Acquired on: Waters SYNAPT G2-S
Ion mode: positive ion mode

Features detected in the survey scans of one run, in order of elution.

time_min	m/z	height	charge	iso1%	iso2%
10.01	624.756	3.4e2	-	-	-
10.01	134.098	3.0e2	-	-	-
10.01	187.145	2.7e2	-	-	-
10.01	180.102	2.7e2	-	-	-
10.09	331.208	8.2e2	-	-	-
10.09	265.141	3.9e2	-	-	-
10.09	174.102	1.9e2	-	-	-
10.15	166.084	9.5e2	-	-	-
10.15	176.119	6.6e2	-	-	-
10.15	245.136	5.6e2	-	-	-
10.15	249.183	5.4e2	-	-	-
10.15	465.173	4.7e2	-	-	-
10.15	336.131	4.1e2	-	-	-
10.15	421.146	4.0e2	-	-	-
10.15	273.132	4.0e2	-	-	-
10.15	465.315	3.8e2	-	-	-
10.15	135.092	3.5e2	-	-	-
10.15	456.836	3.4e2	-	-	-
10.15	361.244	3.4e2	-	-	-
10.15	788.585	3.2e2	-	-	-
10.15	258.820	2.8e2	-	-	-
10.15	261.146	2.8e2	-	-	-
10.23	650.849	5.6e2	-	-	-
10.23	274.171	5.3e2	-	-	-
10.23	165.103	4.4e2	-	-	-
10.23	438.855	3.6e2	-	-	-
10.23	388.851	3.6e2	-	-	-
10.23	208.111	2.7e2	-	-	-
10.28	199.181	1.4e3	-	-	-
10.28	239.091	7.1e2	-	-	-
10.28	229.069	4.8e2	-	-	-
10.28	663.451	4.7e2	-	-	-
10.28	192.138	4.6e2	-	-	-
10.28	378.961	4.1e2	-	-	-
10.28	302.079	3.8e2	-	-	-
10.28	495.311	3.6e2	-	-	-
10.28	235.131	3.5e2	-	-	-
10.28	279.191	3.1e2	-	-	-
10.36	201.074	1.5e3	-	-	-
10.36	427.338	1.2e3	-	-	-
10.36	284.823	5.5e2	-	-	-
10.36	293.173	4.6e2	-	-	-
10.36	147.092	4.1e2	-	-	-
10.36	375.249	3.8e2	-	-	-
10.36	165.139	3.5e2	-	-	-
10.36	335.220	3.4e2	-	-	-
10.36	152.083	3.2e2	-	-	-
10.42	549.412	1.2e3	-	-	-
10.42	313.236	4.5e2	-	-	-
10.42	287.147	4.4e2	-	-	-
10.42	307.189	4.0e2	-	-	-
10.42	154.098	2.6e2	-	-	-
10.42	566.879	2.6e2	-	-	-
10.42	624.764	2.5e2	-	-	-
10.48	349.271	1.3e3	-	-	-
10.48	761.572	7.8e2	1	56	-
10.48	427.211	4.3e2	-	-	-
10.48	347.132	3.4e2	-	-	-
10.48	684.206	2.8e2	-	-	-
10.48	404.827	2.4e2	-	-	-
10.56	232.897	1.2e3	-	-	-
10.56	180.985	7.0e2	-	-	-
10.56	498.901	6.3e2	-	-	-
10.56	708.810	4.7e2	-	-	-
10.56	329.194	4.5e2	-	-	-
10.56	193.133	4.0e2	-	-	-
10.56	260.896	2.8e2	-	-	-
10.56	380.897	2.7e2	-	-	-
10.56	437.207	2.0e2	-	-	-
10.62	243.121	1.1e3	-	-	-
10.62	705.513	9.5e2	-	-	-
10.62	289.125	7.8e2	-	-	-
10.62	221.163	4.2e2	-	-	-
10.62	338.108	4.0e2	-	-	-
10.62	612.184	3.9e2	-	-	-
10.62	155.155	3.9e2	-	-	-
10.62	224.028	3.6e2	-	-	-
10.62	174.103	3.5e2	-	-	-
10.69	441.354	1.1e3	-	-	-
10.69	149.023	9.1e2	-	-	-
10.69	336.837	6.3e2	-	-	-
10.69	280.097	5.8e2	-	-	-
10.69	201.111	5.8e2	-	-	-
10.69	382.316	5.3e2	-	-	-
10.69	136.022	5.2e2	-	-	-
10.69	285.131	5.0e2	-	-	-
10.69	786.819	4.6e2	-	-	-
10.69	184.112	3.0e2	-	-	-
10.69	249.049	3.0e2	-	-	-
10.69	520.821	2.8e2	-	-	-
10.69	421.202	2.7e2	-	-	-
10.69	126.077	2.7e2	-	-	-
10.69	350.269	2.6e2	-	-	-
10.75	111.092	9.3e2	-	-	-
10.75	430.240	9.0e2	-	-	-
10.75	291.156	3.3e2	-	-	-
10.75	608.784	3.1e2	-	-	-
10.75	255.059	3.0e2	-	-	-
10.75	126.067	2.5e2	-	-	-
10.75	177.139	2.4e2	-	-	-
10.75	614.812	2.2e2	-	-	-
10.83	315.178	1.1e3	-	-	-
10.83	301.162	1.0e3	-	-	-
10.83	550.903	1.0e3	-	-	-
10.83	175.132	5.8e2	-	-	-
10.83	313.162	4.5e2	-	-	-
10.83	277.104	3.9e2	-	-	-
10.83	166.110	3.8e2	-	-	-
10.83	377.177	2.6e2	-	-	-
10.83	207.097	2.2e2	-	-	-
10.89	151.085	2.5e2	-	-	-
10.89	454.831	2.1e2	-	-	-
10.95	216.129	6.4e2	-	-	-
10.95	149.108	4.4e2	-	-	-
10.95	370.870	3.9e2	-	-	-
10.95	750.788	3.5e2	-	-	-
10.95	561.359	3.0e2	-	-	-
10.95	138.093	2.3e2	-	-	-
11.03	338.342	1.0e3	-	-	-
11.03	718.834	7.0e2	-	-	-
11.03	634.873	4.7e2	-	-	-
11.03	181.097	3.3e2	-	-	-
11.03	720.528	3.1e2	-	-	-
11.03	160.087	2.7e2	-	-	-
11.03	838.836	2.5e2	-	-	-
11.03	235.131	2.3e2	-	-	-
11.08	582.401	1.4e3	-	-	-
11.08	174.128	1.2e3	-	-	-
11.08	215.089	8.7e2	-	-	-
11.08	405.172	8.1e2	-	-	-
11.08	182.058	5.3e2	-	-	-
11.08	190.110	4.3e2	-	-	-
11.08	376.216	3.6e2	-	-	-
11.08	369.296	3.5e2	-	-	-
11.08	133.077	3.5e2	-	-	-
11.08	740.754	3.5e2	-	-	-
11.08	718.846	3.3e2	-	-	-
11.08	194.129	3.1e2	-	-	-
11.08	171.063	2.7e2	-	-	-
11.08	245.115	2.5e2	-	-	-
11.08	386.843	2.0e2	-	-	-
11.16	245.100	1.2e3	-	-	-
11.16	410.849	5.6e2	-	-	-
11.16	289.129	4.9e2	-	-	-
11.16	343.172	4.7e2	-	-	-
11.16	262.181	4.2e2	-	-	-
11.16	163.124	3.9e2	-	-	-
11.16	776.793	3.8e2	-	-	-
11.16	275.163	3.2e2	-	-	-
11.16	792.764	3.1e2	-	-	-
11.22	139.123	5.6e2	-	-	-
11.22	786.825	5.3e2	-	-	-
11.22	218.919	3.6e2	-	-	-
11.22	766.757	2.6e2	-	-	-
11.22	336.127	2.2e2	-	-	-
11.30	125.108	1.5e3	-	-	-
11.30	361.147	1.5e3	-	-	-
11.30	164.119	6.6e2	-	-	-
11.30	682.794	4.1e2	-	-	-
11.30	292.073	3.5e2	-	-	-
11.30	672.767	2.7e2	-	-	-
11.30	231.254	2.5e2	-	-	-
11.30	557.093	2.4e2	-	-	-
11.36	381.110	7.3e2	-	-	-
11.36	691.483	5.9e2	-	-	-
11.36	656.792	4.5e2	-	-	-
11.36	705.504	3.2e2	-	-	-
11.36	844.788	3.1e2	-	-	-
11.36	172.099	3.0e2	-	-	-
11.36	394.934	3.0e2	-	-	-
11.36	156.081	2.8e2	-	-	-
11.36	685.200	2.7e2	-	-	-
11.41	611.422	1.2e3	-	-	-
11.41	598.835	7.5e2	-	-	-
11.41	719.517	6.2e2	-	-	-
11.41	245.135	4.6e2	-	-	-
11.41	179.118	3.4e2	-	-	-
11.41	284.331	3.3e2	-	-	-
11.41	210.086	3.1e2	-	-	-
11.41	692.835	2.9e2	-	-	-
11.49	566.889	6.4e2	-	-	-
11.49	100.958	3.8e2	-	-	-
11.49	750.778	3.3e2	-	-	-
11.49	180.101	2.9e2	-	-	-
11.49	642.819	2.5e2	-	-	-
11.55	802.798	5.1e2	-	-	-
11.55	455.312	4.3e2	-	-	-
11.55	134.072	4.3e2	-	-	-
11.55	189.052	4.3e2	-	-	-
11.55	164.107	4.0e2	-	-	-
11.55	241.176	3.8e2	-	-	-
11.55	399.249	3.1e2	-	-	-
11.55	181.096	2.9e2	-	-	-
11.55	192.150	2.8e2	-	-	-
11.63	152.119	7.0e2	-	-	-
11.63	255.120	6.2e2	-	-	-
11.63	260.898	4.2e2	-	-	-
11.63	273.130	3.8e2	-	-	-
11.63	845.695	3.7e2	-	-	-
11.63	152.082	3.3e2	-	-	-
11.63	286.952	3.3e2	-	-	-
11.63	621.272	2.8e2	-	-	-
11.63	316.182	2.6e2	-	-	-
11.63	493.223	2.5e2	-	-	-
11.63	243.085	2.4e2	-	-	-
11.63	677.470	2.2e2	-	-	-
11.63	828.802	2.0e2	-	-	-
11.69	179.064	1.3e3	-	-	-
11.69	137.108	1.2e3	-	-	-
11.69	779.149	1.1e3	1	37	69
11.69	758.220	7.2e2	-	-	-
11.69	478.837	6.6e2	-	-	-
11.69	780.150	5.7e2	1	66	-
11.69	289.124	5.3e2	-	-	-
11.69	259.116	5.2e2	-	-	-
11.69	760.219	4.5e2	1	68	-
11.69	167.080	3.5e2	-	-	-
11.69	546.821	3.3e2	-	-	-
11.69	489.197	3.0e2	-	-	-
11.69	401.142	2.5e2	-	-	-
11.77	144.081	7.2e2	-	-	-
11.77	637.964	7.0e2	-	-	-
11.77	640.442	6.8e2	2	101	-
11.77	151.124	4.4e2	-	-	-
11.77	157.084	4.4e2	-	-	-
11.77	724.780	4.3e2	-	-	-
11.77	141.103	3.4e2	-	-	-
11.77	192.138	3.1e2	-	-	-
11.77	154.098	2.6e2	-	-	-
11.77	251.047	2.5e2	-	-	-
11.77	175.125	2.5e2	-	-	-
11.82	377.121	6.5e2	-	-	-
11.82	180.113	4.5e2	-	-	-
11.82	818.771	4.4e2	-	-	-
11.82	178.134	4.3e2	-	-	-
11.82	135.092	4.1e2	-	-	-
11.82	342.862	3.6e2	-	-	-
11.82	750.786	3.4e2	-	-	-
11.82	614.804	2.9e2	-	-	-
11.82	104.072	2.5e2	-	-	-
11.82	100.076	2.4e2	-	-	-
11.82	214.254	2.0e2	-	-	-
11.82	309.203	2.0e2	-	-	-
11.82	269.211	1.9e2	-	-	-
11.88	373.121	9.3e2	-	-	-
11.88	485.300	6.3e2	-	-	-
11.88	425.134	4.1e2	-	-	-
11.88	389.095	3.2e2	-	-	-
11.88	317.137	2.9e2	-	-	-
11.88	258.140	2.7e2	-	-	-
11.88	761.587	2.7e2	-	-	-
11.88	136.049	2.3e2	-	-	-
11.88	361.246	2.1e2	-	-	-
11.96	337.105	9.8e2	-	-	-
11.96	187.095	6.9e2	-	-	-
11.96	193.133	5.4e2	-	-	-
11.96	258.961	4.4e2	-	-	-
11.96	133.077	4.0e2	-	-	-
11.96	305.158	3.7e2	-	-	-
11.96	283.225	3.5e2	-	-	-
11.96	277.107	3.2e2	-	-	-
11.96	299.183	2.7e2	-	-	-
11.96	441.108	2.5e2	-	-	-
12.02	469.328	9.7e2	-	-	-
12.02	355.152	8.2e2	-	-	-
12.02	213.149	7.6e2	-	-	-
12.02	139.087	4.3e2	-	-	-
12.02	371.128	4.2e2	-	-	-
12.02	155.155	3.3e2	-	-	-
12.02	175.085	2.8e2	-	-	-
12.02	329.157	2.6e2	-	-	-
12.10	312.259	3.6e2	-	-	-
12.10	218.920	3.4e2	-	-	-
12.10	188.119	3.2e2	-	-	-
12.10	181.073	2.8e2	-	-	-
12.10	447.901	1.9e2	-	-	-
12.15	669.463	5.7e2	2	56	-
12.15	831.681	4.3e2	-	-	-
12.15	161.108	3.5e2	-	-	-
12.15	257.100	3.2e2	-	-	-
12.15	274.099	3.1e2	-	-	-
12.15	150.092	3.1e2	-	-	-
12.15	141.984	3.0e2	-	-	-
12.15	130.160	2.7e2	-	-	-
12.15	261.072	2.6e2	-	-	-
12.23	136.088	5.4e2	-	-	-
12.23	465.172	3.2e2	-	-	-
12.23	240.004	2.4e2	-	-	-
12.23	726.781	1.9e2	-	-	-
12.29	233.078	9.8e2	-	-	-
12.29	149.083	5.8e2	-	-	-
12.29	318.124	4.7e2	-	-	-
12.29	127.087	3.8e2	-	-	-
12.29	353.210	3.7e2	-	-	-
12.29	172.153	2.7e2	-	-	-
12.29	214.113	2.4e2	-	-	-
12.29	377.181	2.4e2	-	-	-
12.29	261.146	2.2e2	-	-	-
12.29	533.222	2.1e2	-	-	-
12.29	376.256	2.0e2	-	-	-
12.35	375.214	1.4e3	1	19	27
12.35	230.143	1.1e3	-	-	-
12.35	638.214	1.1e3	-	-	-
12.35	177.115	5.5e2	-	-	-
12.35	430.243	3.7e2	-	-	-
12.43	315.178	1.1e3	-	-	-
12.43	289.126	7.1e2	-	-	-
12.43	175.133	5.4e2	-	-	-
12.43	164.082	3.4e2	-	-	-
12.43	493.223	2.9e2	-	-	-
12.43	448.887	2.8e2	-	-	-
12.43	262.183	2.3e2	-	-	-
12.43	362.150	2.2e2	-	-	-
12.43	553.379	2.1e2	-	-	-
12.48	787.583	7.5e2	1	44	-
12.48	150.103	7.4e2	-	-	-
12.48	135.003	6.6e2	-	-	-
12.48	191.130	3.2e2	-	-	-
12.48	401.139	2.4e2	-	-	-
12.48	317.137	2.2e2	-	-	-
12.48	399.308	2.1e2	-	-	-
12.48	353.079	2.0e2	-	-	-
12.56	162.103	9.2e2	-	-	-
12.56	305.157	4.0e2	-	-	-
12.56	429.319	3.5e2	-	-	-
12.56	396.872	2.8e2	-	-	-
12.56	337.238	2.7e2	-	-	-
12.56	349.184	2.3e2	-	-	-
12.56	838.834	2.1e2	-	-	-
12.56	299.110	2.1e2	-	-	-
12.56	706.510	2.0e2	-	-	-
12.62	153.066	3.2e2	-	-	-
12.62	299.146	3.1e2	-	-	-
12.62	458.274	2.9e2	-	-	-
12.62	124.076	2.5e2	-	-	-
12.62	350.268	2.4e2	-	-	-
12.62	166.134	2.3e2	-	-	-
12.62	206.129	2.2e2	-	-	-
12.70	218.108	7.7e2	-	-	-
12.70	385.292	5.0e2	-	-	-
12.70	245.136	4.5e2	-	-	-
12.70	103.076	4.5e2	-	-	-
12.70	165.048	3.8e2	-	-	-
12.70	750.789	3.1e2	-	-	-
12.76	164.119	6.4e2	-	-	-
12.76	242.984	5.0e2	-	-	-
12.76	167.118	4.0e2	-	-	-
12.76	161.109	3.5e2	-	-	-
12.76	338.109	3.1e2	-	-	-
12.76	207.097	2.9e2	-	-	-
12.76	228.233	2.5e2	-	-	-
12.76	262.115	2.1e2	-	-	-
12.81	712.234	5.2e2	-	-	-
12.81	705.501	4.4e2	-	-	-
12.81	719.540	3.7e2	-	-	-
12.81	162.129	3.2e2	-	-	-
12.81	720.533	3.0e2	-	-	-
12.81	399.245	2.5e2	-	-	-
12.89	271.188	1.1e3	-	-	-
12.89	289.157	4.2e2	-	-	-
12.89	289.069	4.0e2	-	-	-
12.89	154.098	2.9e2	-	-	-
12.95	138.103	1.1e3	-	-	-
12.95	230.250	1.1e3	-	-	-
12.95	333.095	6.2e2	-	-	-
12.95	153.103	4.3e2	-	-	-
12.95	613.183	3.8e2	-	-	-
12.95	277.106	3.4e2	-	-	-
12.95	182.191	3.0e2	-	-	-
12.95	181.096	2.8e2	-	-	-
12.95	331.170	2.5e2	-	-	-
13.03	271.152	1.1e3	-	-	-
13.03	109.077	8.5e2	-	-	-
13.03	150.977	4.7e2	-	-	-
13.03	190.135	3.7e2	-	-	-
13.03	577.245	2.8e2	-	-	-
13.09	347.131	5.6e2	-	-	-
13.09	227.126	4.5e2	-	-	-
13.09	449.201	4.4e2	-	-	-
13.09	286.951	4.1e2	-	-	-
13.09	270.978	4.0e2	-	-	-
13.09	168.114	4.0e2	-	-	-
13.09	831.688	3.9e2	-	-	-
13.09	163.124	3.7e2	-	-	-
13.09	187.144	3.2e2	-	-	-
13.16	483.178	1.1e3	-	-	-
13.16	331.210	9.7e2	-	-	-
13.16	110.072	9.7e2	-	-	-
13.16	405.173	9.7e2	-	-	-
13.16	112.896	9.3e2	-	-	-
13.16	107.968	6.7e2	-	-	-
13.16	441.298	5.7e2	-	-	-
13.16	139.099	5.6e2	-	-	-
13.16	395.892	4.1e2	-	-	-
13.16	283.224	3.6e2	-	-	-
13.16	337.234	3.0e2	-	-	-
13.16	445.168	3.0e2	-	-	-
13.22	420.885	1.4e3	-	-	-
13.22	640.820	1.3e3	-	-	-
13.22	234.894	1.1e3	-	-	-
